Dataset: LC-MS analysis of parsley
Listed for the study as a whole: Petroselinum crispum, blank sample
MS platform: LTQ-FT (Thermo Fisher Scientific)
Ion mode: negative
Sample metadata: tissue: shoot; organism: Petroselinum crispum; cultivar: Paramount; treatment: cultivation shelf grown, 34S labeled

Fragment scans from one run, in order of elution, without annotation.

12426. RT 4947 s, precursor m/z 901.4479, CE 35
ProductMz, Rel. Int.
469.2705, 1.00
470.3958, 0.58
323.1414, 0.06
321.3097, 0.04

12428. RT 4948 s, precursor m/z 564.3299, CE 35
ProductMz, Rel. Int.
504.3773, 1.00
270.1922, 0.05
269.0785, 0.04

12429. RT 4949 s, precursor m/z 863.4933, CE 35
ProductMz, Rel. Int.
709.2820, 1.00
802.0135, 0.57
726.7016, 0.47
733.8708, 0.45
719.4658, 0.40
308.1935, 0.36
546.3694, 0.34
485.5400, 0.31
763.2684, 0.29
821.1379, 0.28
809.0479, 0.27
724.9749, 0.25
427.3856, 0.25
523.0491, 0.21
738.4539, 0.20
486.4430, 0.20
819.5237, 0.19
827.3896, 0.16
490.3894, 0.15
847.9196, 0.15
563.4925, 0.14
717.5995, 0.14
520.3790, 0.13
846.7239, 0.13
657.7382, 0.13
303.0381, 0.12
348.9182, 0.12
772.4643, 0.11
586.1979, 0.10
649.0541, 0.08
748.0438, 0.08
805.1508, 0.06

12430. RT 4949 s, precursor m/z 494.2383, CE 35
ProductMz, Rel. Int.
476.0855, 1.00
431.4539, 0.84
451.3674, 0.44
452.3926, 0.26
348.2471, 0.25
458.0639, 0.21
450.3025, 0.20
479.2076, 0.16
369.4253, 0.14
346.4054, 0.13
483.4890, 0.11
466.5421, 0.11
432.2868, 0.11
448.3428, 0.10
477.3418, 0.09
407.2746, 0.08
281.0374, 0.08
456.4948, 0.08
453.0277, 0.06
464.0280, 0.05
462.1133, 0.04
167.9488, 0.04
368.2084, 0.04
266.3283, 0.03

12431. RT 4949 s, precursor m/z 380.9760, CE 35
ProductMz, Rel. Int.
168.9401, 1.00
118.8719, 0.93
231.0273, 0.90
337.3576, 0.35
362.2563, 0.35
363.3796, 0.29
318.2896, 0.27
335.1193, 0.18
342.0596, 0.17
331.2761, 0.15
361.2197, 0.15
180.9071, 0.11
312.0130, 0.11
190.9951, 0.11
266.1020, 0.11
296.2088, 0.11
225.1781, 0.09
353.3859, 0.08
193.0257, 0.07
349.1577, 0.06
345.1282, 0.06
319.1913, 0.06
281.3261, 0.05
218.2614, 0.05
339.3028, 0.05
321.3433, 0.04
303.9333, 0.04
287.1030, 0.04
255.0491, 0.04
365.9022, 0.03

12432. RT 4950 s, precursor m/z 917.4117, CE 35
ProductMz, Rel. Int.
771.4766, 1.00
770.4861, 0.96
485.1664, 0.73
339.2632, 0.40
337.2154, 0.10
753.4339, 0.06
624.4389, 0.05
625.4984, 0.03

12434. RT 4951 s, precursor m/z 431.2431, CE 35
ProductMz, Rel. Int.
144.9540, 1.00
145.9361, 0.15
285.2390, 0.06
163.0536, 0.04

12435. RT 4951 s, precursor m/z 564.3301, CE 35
ProductMz, Rel. Int.
504.3199, 1.00
270.2049, 0.03

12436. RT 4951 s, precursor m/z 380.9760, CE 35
ProductMz, Rel. Int.
231.0735, 1.00
168.9386, 0.56
119.0066, 0.44
363.3364, 0.42
337.3174, 0.24
339.2193, 0.19
191.0013, 0.19
362.3162, 0.17
270.0822, 0.14
330.9858, 0.13
325.3872, 0.11
340.8896, 0.10
297.3485, 0.09
353.2217, 0.09
361.3488, 0.08
312.0735, 0.07
126.9843, 0.06
320.8044, 0.06
288.1696, 0.05
283.0777, 0.05
167.0440, 0.05
336.2478, 0.04
182.8929, 0.04
342.2733, 0.04
129.0601, 0.04
180.9669, 0.04
293.0449, 0.04

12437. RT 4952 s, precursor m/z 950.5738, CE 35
ProductMz, Rel. Int.
431.3189, 1.00
504.3437, 0.39
279.2652, 0.18
891.5662, 0.08
904.4300, 0.07
932.4428, 0.05
858.1904, 0.04
446.4426, 0.04
308.2776, 0.03
499.4302, 0.03

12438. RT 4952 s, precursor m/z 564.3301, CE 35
ProductMz, Rel. Int.
505.3745, 1.00
504.4075, 0.16

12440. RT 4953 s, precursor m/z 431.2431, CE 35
ProductMz, Rel. Int.
144.9430, 1.00
146.0239, 0.16
285.2503, 0.07
163.0497, 0.04

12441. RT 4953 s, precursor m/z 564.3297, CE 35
ProductMz, Rel. Int.
504.3655, 1.00

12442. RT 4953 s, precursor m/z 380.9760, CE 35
ProductMz, Rel. Int.
168.9855, 1.00
118.8978, 0.74
231.0239, 0.53
321.1683, 0.40
363.3753, 0.29
362.3535, 0.21
336.3734, 0.18
311.9865, 0.13
190.9677, 0.11
260.1316, 0.10
345.2090, 0.09
331.0596, 0.09
239.2191, 0.09
353.2093, 0.08
337.3478, 0.08
212.8129, 0.08
180.9524, 0.07
338.9813, 0.07
309.3799, 0.07
342.2387, 0.06
307.1008, 0.05
211.0600, 0.05
255.2972, 0.03
323.1890, 0.03

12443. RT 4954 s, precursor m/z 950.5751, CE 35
ProductMz, Rel. Int.
431.3647, 1.00
504.3609, 0.48
279.2743, 0.07
711.4146, 0.05
933.0174, 0.04
891.5512, 0.04

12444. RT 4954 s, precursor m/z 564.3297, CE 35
ProductMz, Rel. Int.
505.3803, 1.00
504.5288, 0.24

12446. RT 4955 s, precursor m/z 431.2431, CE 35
ProductMz, Rel. Int.
144.9839, 1.00
145.9584, 0.08
285.3249, 0.06
162.9710, 0.03

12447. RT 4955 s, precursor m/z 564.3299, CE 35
ProductMz, Rel. Int.
505.4301, 1.00
504.3803, 0.40

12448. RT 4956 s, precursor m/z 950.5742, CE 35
ProductMz, Rel. Int.
431.3644, 1.00
504.4454, 0.41
279.3107, 0.16

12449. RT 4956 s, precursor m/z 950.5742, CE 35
ProductMz, Rel. Int.
432.4390, 1.00
431.3688, 0.88
504.4142, 0.56
505.4276, 0.31
280.3159, 0.11
905.4772, 0.10
933.2870, 0.08
891.6729, 0.07
901.5462, 0.06
894.8089, 0.06
682.1108, 0.06
279.3234, 0.06
893.5646, 0.05
868.8934, 0.05
915.2756, 0.04
804.1492, 0.04
609.3694, 0.04

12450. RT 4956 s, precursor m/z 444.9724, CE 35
ProductMz, Rel. Int.
381.0660, 1.00

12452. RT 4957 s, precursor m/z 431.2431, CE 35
ProductMz, Rel. Int.
144.9783, 1.00
145.9567, 0.57
146.9619, 0.06
286.2658, 0.06
163.0383, 0.04

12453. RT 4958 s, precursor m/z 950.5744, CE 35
ProductMz, Rel. Int.
431.3465, 1.00
504.3366, 0.52
432.4350, 0.34
505.3442, 0.24
279.2456, 0.13
905.3781, 0.06

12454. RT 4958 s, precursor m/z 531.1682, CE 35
ProductMz, Rel. Int.
487.2565, 1.00
485.2756, 0.22
341.2616, 0.05

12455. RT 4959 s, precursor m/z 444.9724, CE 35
ProductMz, Rel. Int.
381.1336, 1.00

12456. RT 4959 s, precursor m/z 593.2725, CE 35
ProductMz, Rel. Int.
315.1487, 1.00
241.0269, 0.55
299.1565, 0.31
277.3220, 0.22
223.0457, 0.21
333.2137, 0.08
259.0372, 0.04
575.4334, 0.04
549.4589, 0.03
442.9409, 0.03
557.4930, 0.03
473.1341, 0.03

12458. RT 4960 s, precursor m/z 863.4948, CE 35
ProductMz, Rel. Int.
816.8913, 1.00
817.5086, 0.67
692.7482, 0.52
827.6411, 0.44
591.9576, 0.44
277.1252, 0.34
808.7585, 0.27
826.5545, 0.21
777.2709, 0.19
795.2717, 0.18
842.6682, 0.17
395.8627, 0.17
691.0657, 0.17
733.7250, 0.17
747.2281, 0.15
342.3605, 0.14
675.3740, 0.14
739.5133, 0.13
844.6928, 0.13
648.0909, 0.10
788.1803, 0.09
828.5805, 0.09
651.2040, 0.07
778.3591, 0.07
801.2480, 0.07
689.5961, 0.05
673.0723, 0.05

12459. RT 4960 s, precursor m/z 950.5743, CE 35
ProductMz, Rel. Int.
431.3465, 1.00
504.3148, 0.45
432.4048, 0.26
505.2975, 0.17
279.3091, 0.11
891.5196, 0.07
892.6289, 0.05
933.7288, 0.04
647.3669, 0.03

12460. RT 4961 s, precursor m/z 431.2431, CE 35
ProductMz, Rel. Int.
144.9983, 1.00
145.9807, 0.55
286.2505, 0.07
147.0342, 0.05
163.0769, 0.04
414.2569, 0.04

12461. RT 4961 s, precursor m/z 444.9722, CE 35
ProductMz, Rel. Int.
381.0462, 1.00

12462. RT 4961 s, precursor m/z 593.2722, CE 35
ProductMz, Rel. Int.
315.1646, 1.00
241.0951, 0.46
223.0698, 0.26
277.3445, 0.25
299.1687, 0.25
333.1661, 0.14
575.4101, 0.07
259.1375, 0.05
533.9450, 0.03

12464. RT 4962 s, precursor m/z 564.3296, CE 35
ProductMz, Rel. Int.
506.4453, 1.00
505.5886, 0.38
504.5260, 0.11

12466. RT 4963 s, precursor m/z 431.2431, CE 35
ProductMz, Rel. Int.
144.9787, 1.00
145.9894, 0.61
286.3311, 0.06
146.9823, 0.06
163.0303, 0.04
414.3160, 0.03

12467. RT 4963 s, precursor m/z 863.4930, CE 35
ProductMz, Rel. Int.
818.8796, 1.00
826.9819, 0.94
817.6450, 0.92
816.7264, 0.51
805.0821, 0.48
731.0472, 0.44
499.6528, 0.37
633.2307, 0.37
504.1008, 0.36
619.0709, 0.33
805.7545, 0.33
800.6418, 0.28
759.2399, 0.25
819.5133, 0.24
683.4791, 0.21
844.2715, 0.21
771.6906, 0.19
441.4608, 0.18
623.8448, 0.12
532.4250, 0.12
845.5955, 0.10
704.2481, 0.08

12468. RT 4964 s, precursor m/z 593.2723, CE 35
ProductMz, Rel. Int.
315.1620, 1.00
241.0519, 0.42
277.3341, 0.35
223.0430, 0.31
299.1978, 0.14
333.0457, 0.13
413.3332, 0.06
284.0106, 0.04
575.5947, 0.04
339.1690, 0.03

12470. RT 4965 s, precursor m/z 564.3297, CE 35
ProductMz, Rel. Int.
506.3694, 1.00
505.5195, 0.32
504.4226, 0.13

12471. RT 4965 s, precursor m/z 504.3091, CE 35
ProductMz, Rel. Int.
279.2914, 1.00
441.3900, 0.12
442.4723, 0.05

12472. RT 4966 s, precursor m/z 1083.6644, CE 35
ProductMz, Rel. Int.
993.3994, 1.00
1053.2679, 0.69
813.3077, 0.63
428.4372, 0.42

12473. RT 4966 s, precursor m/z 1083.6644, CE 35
ProductMz, Rel. Int.
1022.9980, 1.00
995.0361, 0.69
390.0812, 0.48
753.7771, 0.19
1024.3728, 0.15

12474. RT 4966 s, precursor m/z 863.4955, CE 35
ProductMz, Rel. Int.
827.3222, 1.00
845.4304, 0.90
531.4113, 0.68
622.1961, 0.59
553.2822, 0.53
677.4553, 0.46
606.7922, 0.45
454.1649, 0.40
258.0447, 0.37
582.3685, 0.35
803.8408, 0.23
504.3761, 0.23
809.3074, 0.22
659.4617, 0.21
801.4942, 0.21
564.5523, 0.21
481.3171, 0.17
689.3715, 0.16
844.4455, 0.14
489.4680, 0.10
817.1692, 0.08
477.5279, 0.08
414.1336, 0.07
